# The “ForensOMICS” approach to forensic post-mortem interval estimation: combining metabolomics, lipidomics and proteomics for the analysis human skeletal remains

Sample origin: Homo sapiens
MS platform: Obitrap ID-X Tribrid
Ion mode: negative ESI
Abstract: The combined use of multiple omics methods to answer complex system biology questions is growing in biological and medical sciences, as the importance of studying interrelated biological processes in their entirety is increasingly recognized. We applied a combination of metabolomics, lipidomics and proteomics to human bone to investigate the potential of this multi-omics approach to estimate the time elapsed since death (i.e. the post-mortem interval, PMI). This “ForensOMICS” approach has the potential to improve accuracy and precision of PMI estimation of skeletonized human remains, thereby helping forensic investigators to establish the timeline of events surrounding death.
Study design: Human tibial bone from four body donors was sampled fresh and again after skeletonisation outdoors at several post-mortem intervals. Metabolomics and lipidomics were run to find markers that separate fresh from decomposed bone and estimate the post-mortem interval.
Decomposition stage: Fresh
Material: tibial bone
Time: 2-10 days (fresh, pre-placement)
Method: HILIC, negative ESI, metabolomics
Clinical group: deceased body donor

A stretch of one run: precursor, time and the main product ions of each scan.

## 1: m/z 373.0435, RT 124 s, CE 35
357.012 / 90 | 305.214 / 999 | 225.006 / 40 | 79.957 / 88

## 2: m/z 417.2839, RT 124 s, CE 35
303.740 / 379 | 289.052 / 999 | 275.036 / 349 | 193.959 / 365
176.225 / 330 | 160.059 / 394 | 156.983 / 353 | 148.857 / 361
96.960 / 394 | 84.009 / 552 | 76.069 / 297

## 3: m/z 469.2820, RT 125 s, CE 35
469.282 / 999 | 423.122 / 56 | 339.198 / 58 | 333.073 / 25
315.061 / 36 | 261.134 / 27 | 237.170 / 18 | 225.185 / 54
187.096 / 58 | 166.961 / 20 | 125.096 / 45 | 124.058 / 21
112.985 / 47 | 96.959 / 99

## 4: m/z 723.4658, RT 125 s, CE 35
723.472 / 622 | 584.995 / 110 | 545.081 / 89 | 451.168 / 93
321.211 / 200 | 319.232 / 999 | 317.256 / 108 | 136.965 / 82
125.097 / 136 | 95.893 / 98

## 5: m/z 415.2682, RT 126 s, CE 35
401.165 / 525 | 398.221 / 551 | 331.357 / 546 | 295.226 / 752
186.914 / 559 | 150.931 / 548 | 113.024 / 999 | 69.034 / 558

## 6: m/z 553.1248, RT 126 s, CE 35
400.329 / 181 | 255.232 / 515 | 253.217 / 328 | 243.123 / 280
225.112 / 662 | 225.007 / 999 | 206.024 / 237 | 197.117 / 359
158.974 / 196

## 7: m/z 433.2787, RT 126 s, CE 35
413.875 / 198 | 400.720 / 165 | 387.761 / 190 | 371.294 / 265
365.229 / 601 | 338.225 / 182 | 297.242 / 999 | 295.226 / 339
220.911 / 179 | 165.040 / 271

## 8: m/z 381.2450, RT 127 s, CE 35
381.245 / 999 | 297.242 / 29 | 253.089 / 55 | 246.086 / 29
239.074 / 38 | 179.080 / 29 | 176.900 / 32 | 139.919 / 26
123.980 / 26 | 96.960 / 72 | 96.078 / 25 | 86.050 / 28

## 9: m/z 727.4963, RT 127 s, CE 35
727.499 / 192 | 669.345 / 163 | 408.866 / 143 | 395.263 / 162
321.209 / 303 | 297.245 / 143 | 295.228 / 999 | 291.160 / 132
269.007 / 148 | 173.977 / 148 | 139.037 / 156 | 114.889 / 164
112.986 / 242 | 87.967 / 143

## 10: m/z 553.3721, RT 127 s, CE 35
553.373 / 999 | 487.592 / 58 | 346.364 / 59 | 317.158 / 69
255.232 / 310 | 253.216 / 129 | 225.112 / 193 | 225.007 / 240
223.027 / 99 | 197.117 / 199 | 181.123 / 97 | 179.107 / 55
158.974 / 53 | 123.099 / 61 | 99.008 / 62

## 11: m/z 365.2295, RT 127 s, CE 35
365.229 / 261 | 297.242 / 999 | 264.917 / 71 | 255.231 / 147
183.954 / 67 | 161.817 / 57 | 161.090 / 54 | 144.985 / 58
120.044 / 59 | 90.013 / 65 | 84.038 / 55

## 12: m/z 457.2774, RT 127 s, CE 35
457.277 / 392 | 389.196 / 169 | 321.209 / 999 | 320.884 / 75
282.250 / 71 | 271.807 / 71 | 208.778 / 58 | 96.960 / 93
70.996 / 56 | 67.084 / 52

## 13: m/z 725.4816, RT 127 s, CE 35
725.487 / 999 | 435.851 / 100 | 353.216 / 112 | 321.211 / 508
319.230 / 148 | 311.224 / 89 | 298.685 / 100 | 293.212 / 199
281.248 / 120 | 247.894 / 96 | 225.113 / 115 | 204.833 / 96
172.861 / 87 | 157.006 / 92 | 131.911 / 93 | 128.072 / 87
125.097 / 161

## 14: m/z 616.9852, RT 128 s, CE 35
571.347 / 275 | 570.344 / 640 | 494.596 / 84 | 481.299 / 293
480.296 / 999 | 462.284 / 177 | 375.238 / 224 | 357.883 / 91
320.233 / 87 | 319.228 / 84 | 307.809 / 84 | 204.133 / 90
170.990 / 137 | 104.008 / 80 | 84.990 / 460

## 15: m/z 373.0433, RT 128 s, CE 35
357.013 / 590 | 305.214 / 999 | 300.108 / 167 | 293.261 / 181
219.912 / 156 | 181.956 / 159 | 170.124 / 147 | 157.991 / 142
143.979 / 138 | 124.013 / 161 | 103.983 / 143 | 102.073 / 170
98.021 / 155 | 91.022 / 207 | 79.900 / 161

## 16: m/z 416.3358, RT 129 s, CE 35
361.783 / 304 | 264.821 / 311 | 128.050 / 279 | 104.104 / 285
100.933 / 293 | 84.009 / 999 | 64.975 / 315

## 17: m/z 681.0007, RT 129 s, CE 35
616.984 / 42 | 170.990 / 260 | 84.990 / 999

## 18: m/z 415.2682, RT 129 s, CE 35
381.717 / 452 | 336.921 / 495 | 315.692 / 465 | 295.226 / 502
193.206 / 421 | 126.834 / 446 | 102.056 / 999

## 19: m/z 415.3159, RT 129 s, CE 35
379.067 / 320 | 339.689 / 284 | 262.762 / 312 | 180.836 / 264
172.815 / 259 | 163.894 / 272 | 153.857 / 286 | 144.888 / 271
136.827 / 268 | 102.055 / 999

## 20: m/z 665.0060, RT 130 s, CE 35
543.790 / 264 | 382.097 / 216 | 373.972 / 235 | 319.229 / 239
261.803 / 252 | 255.232 / 760 | 201.112 / 460 | 173.006 / 584
154.996 / 515 | 125.097 / 281 | 87.008 / 999 | 84.990 / 793

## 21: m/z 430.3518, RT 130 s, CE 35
359.813 / 95 | 350.713 / 91 | 344.536 / 84 | 255.817 / 77
202.564 / 93 | 173.406 / 999 | 128.638 / 74 | 121.248 / 84
121.204 / 71 | 109.821 / 85 | 96.759 / 91 | 96.528 / 77
66.120 / 85

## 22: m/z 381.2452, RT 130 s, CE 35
381.245 / 999 | 279.120 / 69 | 225.057 / 63 | 207.265 / 56
171.990 / 70 | 134.966 / 71 | 124.877 / 62 | 106.964 / 67

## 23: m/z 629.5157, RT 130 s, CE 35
491.972 / 48 | 297.242 / 999 | 254.990 / 42 | 176.794 / 43
84.072 / 40

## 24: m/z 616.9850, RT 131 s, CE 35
616.983 / 98 | 571.345 / 277 | 570.345 / 559 | 523.940 / 111
481.298 / 274 | 480.296 / 999 | 462.285 / 194 | 375.237 / 135
170.990 / 136 | 169.204 / 80 | 84.990 / 859

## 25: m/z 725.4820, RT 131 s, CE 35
725.487 / 999 | 521.212 / 78 | 477.098 / 75 | 321.210 / 85
293.211 / 98 | 255.232 / 87 | 225.113 / 135 | 187.097 / 115
124.007 / 74 | 112.986 / 87 | 94.860 / 80

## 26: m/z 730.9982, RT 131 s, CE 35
684.438 / 289 | 594.385 / 277 | 552.337 / 327 | 508.195 / 126
462.287 / 227 | 434.136 / 108 | 323.754 / 122 | 297.243 / 237
275.987 / 121 | 220.988 / 123 | 187.956 / 102 | 177.069 / 100
134.988 / 999 | 124.907 / 105

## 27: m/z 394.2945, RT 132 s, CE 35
221.835 / 990 | 186.822 / 976 | 140.877 / 999 | 121.074 / 974
85.879 / 993 | 71.885 / 876

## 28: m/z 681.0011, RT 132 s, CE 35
661.234 / 45 | 579.992 / 41 | 170.990 / 284 | 84.990 / 999

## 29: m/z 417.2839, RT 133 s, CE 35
281.247 / 999 | 241.802 / 74 | 167.853 / 69 | 152.995 / 154
107.977 / 76 | 107.130 / 65 | 89.860 / 75 | 84.009 / 117

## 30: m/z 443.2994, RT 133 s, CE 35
437.018 / 634 | 434.920 / 548 | 291.727 / 551 | 290.211 / 598
227.200 / 812 | 180.018 / 567 | 166.045 / 559 | 115.996 / 613
113.023 / 924 | 102.956 / 999 | 81.034 / 678 | 66.987 / 632

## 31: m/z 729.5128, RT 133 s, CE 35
726.113 / 109 | 609.476 / 147 | 516.694 / 101 | 329.233 / 236
297.244 / 999 | 210.230 / 105 | 195.002 / 116 | 186.167 / 105
166.993 / 102 | 138.173 / 99 | 123.987 / 122 | 104.082 / 100

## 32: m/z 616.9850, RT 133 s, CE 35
604.188 / 71 | 571.348 / 168 | 570.345 / 517 | 481.297 / 287
480.295 / 999 | 471.294 / 68 | 462.284 / 148 | 462.251 / 75
401.126 / 67 | 375.238 / 141 | 358.656 / 65 | 260.247 / 64
216.171 / 67 | 212.266 / 68 | 136.169 / 74 | 133.007 / 73
124.031 / 83 | 124.026 / 61 | 84.990 / 272 | 77.998 / 77

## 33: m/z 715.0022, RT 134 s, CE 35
603.151 / 110 | 322.263 / 104 | 230.017 / 102 | 204.994 / 131
135.892 / 122 | 134.988 / 999 | 104.999 / 198 | 87.009 / 132
86.074 / 96

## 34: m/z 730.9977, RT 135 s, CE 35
684.436 / 134 | 655.429 / 46 | 594.389 / 78 | 571.146 / 42
552.338 / 123 | 462.288 / 112 | 449.999 / 43 | 359.856 / 49
298.247 / 64 | 297.243 / 63 | 277.706 / 40 | 220.988 / 189
220.977 / 55 | 134.988 / 999

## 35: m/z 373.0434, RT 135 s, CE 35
373.043 / 352 | 357.012 / 850 | 304.913 / 448 | 244.989 / 349
225.006 / 403 | 192.960 / 380 | 132.828 / 348 | 91.022 / 999
74.933 / 323

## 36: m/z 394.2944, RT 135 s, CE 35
322.308 / 866 | 321.283 / 830 | 236.001 / 857 | 218.034 / 783
204.066 / 999

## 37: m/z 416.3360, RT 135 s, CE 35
371.080 / 251 | 246.877 / 309 | 129.122 / 307 | 124.006 / 251
84.009 / 999

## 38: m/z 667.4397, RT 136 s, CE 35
595.595 / 434 | 570.404 / 421 | 360.387 / 420 | 349.794 / 447
255.232 / 999 | 220.111 / 443 | 195.062 / 525 | 187.097 / 647
109.878 / 356 | 105.028 / 412 | 83.061 / 412 | 81.005 / 376

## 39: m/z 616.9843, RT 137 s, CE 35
571.346 / 182 | 570.345 / 555 | 481.298 / 297 | 480.295 / 999
462.285 / 71 | 375.237 / 234 | 264.788 / 67 | 235.181 / 68
159.060 / 66

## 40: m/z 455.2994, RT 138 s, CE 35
409.243 / 406 | 391.233 / 489 | 335.896 / 68 | 241.225 / 69
99.008 / 999
